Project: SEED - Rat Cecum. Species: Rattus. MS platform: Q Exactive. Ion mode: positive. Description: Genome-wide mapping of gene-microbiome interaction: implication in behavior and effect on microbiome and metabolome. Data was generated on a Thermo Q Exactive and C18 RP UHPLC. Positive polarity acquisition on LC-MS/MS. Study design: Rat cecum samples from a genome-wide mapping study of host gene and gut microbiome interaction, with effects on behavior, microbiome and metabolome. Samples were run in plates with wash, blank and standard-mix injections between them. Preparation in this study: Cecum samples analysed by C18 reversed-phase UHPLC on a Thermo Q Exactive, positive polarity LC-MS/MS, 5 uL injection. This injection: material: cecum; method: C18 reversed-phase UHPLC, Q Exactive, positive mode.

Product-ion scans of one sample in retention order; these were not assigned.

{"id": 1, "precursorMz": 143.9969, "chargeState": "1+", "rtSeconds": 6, "m_z": [84.9599,120.0236,122.0194,102.9702,121.9661,97.0075,102.9482,120.9809,56.9653], "y": [1.00,0.36,0.33,0.17,0.14,0.09,0.06,0.05,0.04]}

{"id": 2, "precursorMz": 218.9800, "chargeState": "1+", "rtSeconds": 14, "m_z": [218.9837,200.9729,190.9887,84.9598,201.9739,162.9938,134.9989,172.9780,191.9895,182.9613,84.0809,153.0096], "y": [1.00,0.19,0.19,0.03,0.03,0.03,0.03,0.03,0.03,0.01,0.01,0.01]}

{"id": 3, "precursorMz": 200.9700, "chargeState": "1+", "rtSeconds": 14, "m_z": [190.9887,134.9989,200.9730,162.9939,84.9599,191.9897,172.9781,153.0096,116.9882], "y": [1.00,0.24,0.23,0.23,0.17,0.14,0.13,0.10,0.05]}

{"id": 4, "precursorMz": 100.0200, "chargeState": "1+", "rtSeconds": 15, "m_z": [82.0139,58.9982,77.0086,58.9538,95.0189,83.0144,59.9990,78.0093,84.0809], "y": [1.00,0.79,0.60,0.21,0.10,0.07,0.07,0.06,0.04]}

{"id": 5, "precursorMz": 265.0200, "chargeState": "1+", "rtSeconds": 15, "m_z": [112.8957,218.9836,122.0712,98.9753,158.9968,144.0475,82.9451,144.9812,238.0648,237.0811,122.9245,177.0072,162.9916], "y": [1.00,0.25,0.19,0.11,0.09,0.06,0.06,0.06,0.05,0.05,0.04,0.04,0.04]}

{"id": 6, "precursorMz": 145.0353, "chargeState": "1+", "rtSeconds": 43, "m_z": [122.0192,84.9597,121.9662,72.0810,97.0076], "y": [1.00,0.24,0.24,0.10,0.08]}

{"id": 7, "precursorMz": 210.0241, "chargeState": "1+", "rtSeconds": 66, "m_z": [187.0079,210.0247,163.0276,71.0495,150.1108,98.0698,95.8933], "y": [1.00,0.47,0.41,0.25,0.08,0.07,0.06]}

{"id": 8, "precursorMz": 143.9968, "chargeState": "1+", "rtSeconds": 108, "m_z": [84.9598,122.0192,120.0236,121.9660,102.9703,97.0077,120.9809], "y": [1.00,0.42,0.40,0.16,0.14,0.13,0.06]}

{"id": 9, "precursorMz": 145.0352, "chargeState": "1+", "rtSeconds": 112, "m_z": [122.0192,121.9660,84.9597,97.0074,62.9294], "y": [1.00,0.34,0.21,0.09,0.06]}

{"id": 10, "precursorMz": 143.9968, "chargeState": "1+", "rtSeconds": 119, "m_z": [84.9598,122.0192,120.0236,121.9661,97.0076,102.9702,120.9810,102.0129], "y": [1.00,0.51,0.48,0.23,0.17,0.15,0.06,0.05]}

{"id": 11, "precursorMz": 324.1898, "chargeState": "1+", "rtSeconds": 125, "m_z": [324.1859,306.2075,86.0961,209.0618,106.8667,51.9670], "y": [1.00,0.12,0.09,0.06,0.06,0.05]}

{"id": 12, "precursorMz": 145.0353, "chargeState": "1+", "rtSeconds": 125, "m_z": [122.0192,121.9661,84.9597,86.0964,97.0077,62.9295], "y": [1.00,0.41,0.17,0.10,0.07,0.06]}

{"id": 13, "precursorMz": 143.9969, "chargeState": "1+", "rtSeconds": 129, "m_z": [84.9598,122.0192,120.0237,121.9662,97.0077,102.9702,102.0130,120.9808,72.0809], "y": [1.00,0.52,0.51,0.30,0.17,0.16,0.06,0.05,0.05]}

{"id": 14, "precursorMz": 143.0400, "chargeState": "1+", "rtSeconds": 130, "m_z": [120.0236,84.9598,97.0077,102.9703,102.0131,78.9973,86.0966], "y": [1.00,0.66,0.21,0.10,0.07,0.06,0.05]}

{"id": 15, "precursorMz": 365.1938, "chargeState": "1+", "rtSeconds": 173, "m_z": [365.1938,86.0967,271.7281,115.9074,115.1498,59.0342,72.0814], "y": [1.00,0.12,0.07,0.07,0.07,0.06,0.06]}

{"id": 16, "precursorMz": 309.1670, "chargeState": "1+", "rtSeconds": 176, "m_z": [309.1671,85.0658,95.1260,63.0836,69.0358,57.0166], "y": [1.00,0.06,0.05,0.05,0.04,0.04]}

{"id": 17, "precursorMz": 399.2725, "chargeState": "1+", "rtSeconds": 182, "m_z": [399.2725,86.0965,110.0702,53.0275], "y": [1.00,0.07,0.06,0.05]}

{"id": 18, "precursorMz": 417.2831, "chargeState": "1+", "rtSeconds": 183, "m_z": [417.2818,86.0966,70.0652,61.9972,67.0637], "y": [1.00,0.30,0.08,0.06,0.06]}

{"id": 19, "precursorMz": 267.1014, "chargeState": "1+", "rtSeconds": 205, "m_z": [267.0995,249.0903,221.0959,225.0908,107.0494,249.1486,207.0810,173.0602,203.1436,262.8011,81.0704,79.0545,87.9423,73.9881], "y": [1.00,0.54,0.53,0.45,0.37,0.13,0.11,0.10,0.08,0.06,0.06,0.06,0.05,0.04]}

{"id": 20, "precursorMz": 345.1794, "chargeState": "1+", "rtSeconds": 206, "m_z": [273.1671,327.1667,190.0844,330.7489,86.0968], "y": [1.00,0.48,0.07,0.06,0.05]}

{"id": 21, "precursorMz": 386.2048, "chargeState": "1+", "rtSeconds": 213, "m_z": [386.2034,136.0558,252.2339,92.9616], "y": [1.00,0.06,0.06,0.05]}

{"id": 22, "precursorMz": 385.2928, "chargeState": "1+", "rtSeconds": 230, "m_z": [385.2921,367.2264,349.2177,321.2234,81.0699,218.9549,221.0181], "y": [1.00,0.15,0.05,0.04,0.03,0.03,0.03]}

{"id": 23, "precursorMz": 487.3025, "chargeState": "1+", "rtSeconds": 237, "m_z": [487.3066,447.2737,325.6766,207.0525,123.0811,254.7992,102.1041,197.8294,86.0159], "y": [1.00,0.27,0.07,0.07,0.06,0.06,0.06,0.06,0.05]}

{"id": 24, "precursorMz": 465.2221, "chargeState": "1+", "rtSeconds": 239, "m_z": [465.2226,447.2132,133.1016,126.0221,64.9781], "y": [1.00,0.14,0.05,0.05,0.04]}

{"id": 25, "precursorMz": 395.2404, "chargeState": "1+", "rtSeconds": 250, "m_z": [395.2403,211.1486,377.2263,281.2491,159.1177], "y": [1.00,0.12,0.06,0.05,0.05]}

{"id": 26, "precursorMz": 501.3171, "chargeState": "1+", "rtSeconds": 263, "m_z": [501.3217,59.0496,340.8430,117.0905,351.0727,261.2849,88.8851,66.9625,59.9686], "y": [1.00,0.14,0.07,0.07,0.06,0.06,0.06,0.05,0.05]}

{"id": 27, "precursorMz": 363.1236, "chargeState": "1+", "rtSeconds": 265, "m_z": [363.1239,283.1299,261.1486,243.1392,99.0444,236.0848,265.1136,50.9405], "y": [1.00,0.22,0.10,0.05,0.02,0.02,0.01,0.01]}

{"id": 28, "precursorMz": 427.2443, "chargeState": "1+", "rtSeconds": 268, "m_z": [427.2415,121.1012,409.2723,75.0261,391.2658,224.8689,80.9795,50.9269], "y": [1.00,0.11,0.11,0.07,0.07,0.07,0.06,0.05]}

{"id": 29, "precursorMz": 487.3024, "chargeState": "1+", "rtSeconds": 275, "m_z": [487.3000,465.2534,447.2408,329.2102,360.7211,360.2374,466.0494,318.0787,155.9873,123.9418,116.9977], "y": [1.00,0.19,0.17,0.07,0.06,0.05,0.05,0.05,0.04,0.04,0.04]}

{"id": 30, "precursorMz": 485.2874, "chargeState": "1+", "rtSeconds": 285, "m_z": [485.2843,467.2751,468.2816,104.0646,173.9995], "y": [1.00,0.20,0.04,0.02,0.02]}

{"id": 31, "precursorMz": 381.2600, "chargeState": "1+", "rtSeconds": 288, "m_z": [381.2610,72.0811,379.6735], "y": [1.00,0.08,0.05]}

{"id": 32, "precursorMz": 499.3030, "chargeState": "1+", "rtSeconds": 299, "m_z": [481.2924,286.7937,62.0362], "y": [1.00,0.17,0.15]}

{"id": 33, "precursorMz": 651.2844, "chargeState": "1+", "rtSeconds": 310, "m_z": [365.1158,180.1017,366.1157,347.1066,359.1047,344.3348,324.2086,597.1863,275.0807,333.1288,55.0244], "y": [1.00,0.45,0.12,0.11,0.07,0.06,0.06,0.06,0.05,0.05,0.04]}

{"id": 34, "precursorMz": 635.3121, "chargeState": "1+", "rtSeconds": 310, "m_z": [349.1429,367.1543,510.2282,331.1342,224.0603,242.0710,343.1392,305.8020,140.0681,190.9388], "y": [1.00,0.26,0.21,0.18,0.10,0.07,0.06,0.06,0.05,0.05]}

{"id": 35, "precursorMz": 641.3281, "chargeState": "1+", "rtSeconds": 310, "m_z": [224.0656,337.1496,212.0658,349.1493,315.1671,338.1523,273.2881], "y": [1.00,0.59,0.33,0.14,0.13,0.04,0.04]}

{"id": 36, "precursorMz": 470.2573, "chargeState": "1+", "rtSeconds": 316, "m_z": [447.2412,429.2319,448.2447,224.1038,81.8823,192.9545,52.9996], "y": [1.00,0.28,0.09,0.06,0.05,0.05,0.04]}

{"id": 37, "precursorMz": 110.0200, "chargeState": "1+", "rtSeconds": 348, "m_z": [87.0041,77.9989,96.0094,67.0546,72.9373], "y": [1.00,0.13,0.11,0.09,0.04]}

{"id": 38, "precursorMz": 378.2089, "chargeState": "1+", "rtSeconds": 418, "m_z": [337.1817,355.1929,335.1660,338.1832,353.1771,333.1521], "y": [1.00,0.47,0.31,0.07,0.06,0.05]}

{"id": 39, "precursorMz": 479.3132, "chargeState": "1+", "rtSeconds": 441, "m_z": [479.3128,327.1932,395.2560,84.1096,328.8655,171.9131,451.9825,357.4196,361.2181,274.9209,293.9727,59.9892,66.0930,69.0434], "y": [1.00,0.17,0.04,0.04,0.04,0.04,0.04,0.04,0.04,0.03,0.03,0.03,0.03,0.03]}

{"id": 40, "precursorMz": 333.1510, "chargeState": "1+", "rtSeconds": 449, "m_z": [333.1515,331.1340,232.1793,122.1613,114.1198], "y": [1.00,0.10,0.08,0.06,0.06]}

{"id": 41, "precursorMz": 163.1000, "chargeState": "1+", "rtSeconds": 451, "m_z": [113.9636,163.0976,72.9373,131.9740,90.9476,105.0336,100.0240,71.9296], "y": [1.00,0.94,0.38,0.33,0.17,0.12,0.11,0.04]}

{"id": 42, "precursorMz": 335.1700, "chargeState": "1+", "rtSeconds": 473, "m_z": [335.1669,333.1510,283.1141,331.1360,72.9374,128.9646,53.9505], "y": [1.00,0.33,0.09,0.08,0.06,0.04,0.03]}

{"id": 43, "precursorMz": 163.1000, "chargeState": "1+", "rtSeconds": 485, "m_z": [163.0976,113.9636,131.9740,72.9373,122.0713,90.9479,71.9406,121.0758,123.0790], "y": [1.00,0.84,0.38,0.25,0.10,0.05,0.04,0.04,0.03]}

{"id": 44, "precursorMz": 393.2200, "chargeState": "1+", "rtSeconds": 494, "m_z": [329.1773,347.1891,309.1506,311.1671,307.1365,327.1626,330.1804], "y": [1.00,0.38,0.27,0.21,0.09,0.08,0.06]}

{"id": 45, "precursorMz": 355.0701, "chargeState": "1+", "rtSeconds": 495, "m_z": [91.0574,285.0092,73.0471,355.0693,95.0161,93.0367,268.9780,79.0212,131.0886,117.0729], "y": [1.00,0.47,0.44,0.27,0.17,0.12,0.12,0.10,0.10,0.08]}

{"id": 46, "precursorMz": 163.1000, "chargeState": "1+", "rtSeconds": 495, "m_z": [163.0978,113.9637,72.9374,131.9743,90.9475,122.0711,147.0911,136.0869,105.0333], "y": [1.00,0.77,0.26,0.20,0.13,0.09,0.03,0.03,0.03]}

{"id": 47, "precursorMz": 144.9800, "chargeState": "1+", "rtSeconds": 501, "m_z": [121.9661,62.9294,103.9555,144.9821], "y": [1.00,0.20,0.13,0.04]}

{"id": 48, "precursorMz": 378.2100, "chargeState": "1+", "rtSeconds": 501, "m_z": [337.1817,355.1932,335.1665,338.1841,333.1522,356.1951,90.9477,378.2107,72.9371], "y": [1.00,0.81,0.47,0.10,0.09,0.09,0.06,0.05,0.05]}

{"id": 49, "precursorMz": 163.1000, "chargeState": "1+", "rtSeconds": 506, "m_z": [163.0977,113.9637,131.9743,72.9374,122.0712,90.9477,105.0335], "y": [1.00,0.75,0.31,0.24,0.09,0.08,0.03]}

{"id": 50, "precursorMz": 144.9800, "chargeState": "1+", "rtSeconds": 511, "m_z": [121.9662,62.9294,103.9556,144.9820], "y": [1.00,0.19,0.13,0.04]}

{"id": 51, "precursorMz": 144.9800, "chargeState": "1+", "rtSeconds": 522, "m_z": [121.9661,62.9294,103.9556,144.9821], "y": [1.00,0.20,0.13,0.06]}

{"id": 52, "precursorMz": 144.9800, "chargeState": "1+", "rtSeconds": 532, "m_z": [121.9661,62.9294,103.9555,144.9823], "y": [1.00,0.19,0.12,0.05]}

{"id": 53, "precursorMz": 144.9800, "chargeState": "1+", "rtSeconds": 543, "m_z": [121.9661,62.9295,103.9556,144.9822], "y": [1.00,0.20,0.13,0.04]}

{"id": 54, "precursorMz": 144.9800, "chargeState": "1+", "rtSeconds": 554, "m_z": [121.9661,62.9294,103.9555,144.9822], "y": [1.00,0.18,0.13,0.04]}

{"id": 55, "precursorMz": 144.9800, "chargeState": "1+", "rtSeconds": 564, "m_z": [121.9661,62.9294,103.9555,144.9821], "y": [1.00,0.17,0.12,0.04]}

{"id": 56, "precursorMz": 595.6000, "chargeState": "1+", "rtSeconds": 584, "m_z": [311.3129,310.3057,312.3154,327.3381,309.3261,328.3396,59.0496], "y": [1.00,0.54,0.22,0.18,0.17,0.13,0.07]}

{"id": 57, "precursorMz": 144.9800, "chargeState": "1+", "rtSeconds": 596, "m_z": [121.9661,62.9294,103.9555,144.9818], "y": [1.00,0.18,0.14,0.05]}

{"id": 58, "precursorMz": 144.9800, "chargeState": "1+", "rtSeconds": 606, "m_z": [121.9661,62.9294,103.9556,144.9822], "y": [1.00,0.16,0.12,0.06]}

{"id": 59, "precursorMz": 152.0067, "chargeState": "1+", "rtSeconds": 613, "m_z": [88.0047,97.0100,89.0023,68.0499,115.9646,105.0343,111.0209,64.0658], "y": [1.00,0.43,0.40,0.31,0.30,0.25,0.23,0.22]}

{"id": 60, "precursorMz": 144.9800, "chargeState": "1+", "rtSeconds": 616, "m_z": [121.9661,62.9294,103.9554,144.9821], "y": [1.00,0.23,0.13,0.06]}

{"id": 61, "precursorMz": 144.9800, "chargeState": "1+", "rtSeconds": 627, "m_z": [121.9661,62.9294,103.9558,144.9820], "y": [1.00,0.17,0.14,0.04]}

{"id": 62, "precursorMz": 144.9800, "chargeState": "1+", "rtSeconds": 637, "m_z": [121.9662,62.9295,103.9555,144.9823], "y": [1.00,0.19,0.14,0.05]}

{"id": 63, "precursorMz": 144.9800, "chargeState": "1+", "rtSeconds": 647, "m_z": [121.9662,62.9294,103.9554], "y": [1.00,0.15,0.11]}

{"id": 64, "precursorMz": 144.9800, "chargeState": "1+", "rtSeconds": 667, "m_z": [121.9662,62.9295,103.9555], "y": [1.00,0.21,0.11]}

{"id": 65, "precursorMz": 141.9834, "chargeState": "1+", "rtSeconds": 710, "m_z": [118.9674,59.9307,100.9568,141.9834,116.9719], "y": [1.00,0.19,0.09,0.06,0.04]}

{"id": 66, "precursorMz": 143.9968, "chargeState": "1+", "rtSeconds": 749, "m_z": [84.9598,122.0192,120.0236,121.9660,102.9702,97.0076,102.9483,103.9558,120.9812,119.9513,62.9298,126.9558], "y": [1.00,0.60,0.41,0.29,0.18,0.13,0.07,0.05,0.05,0.04,0.04,0.04]}
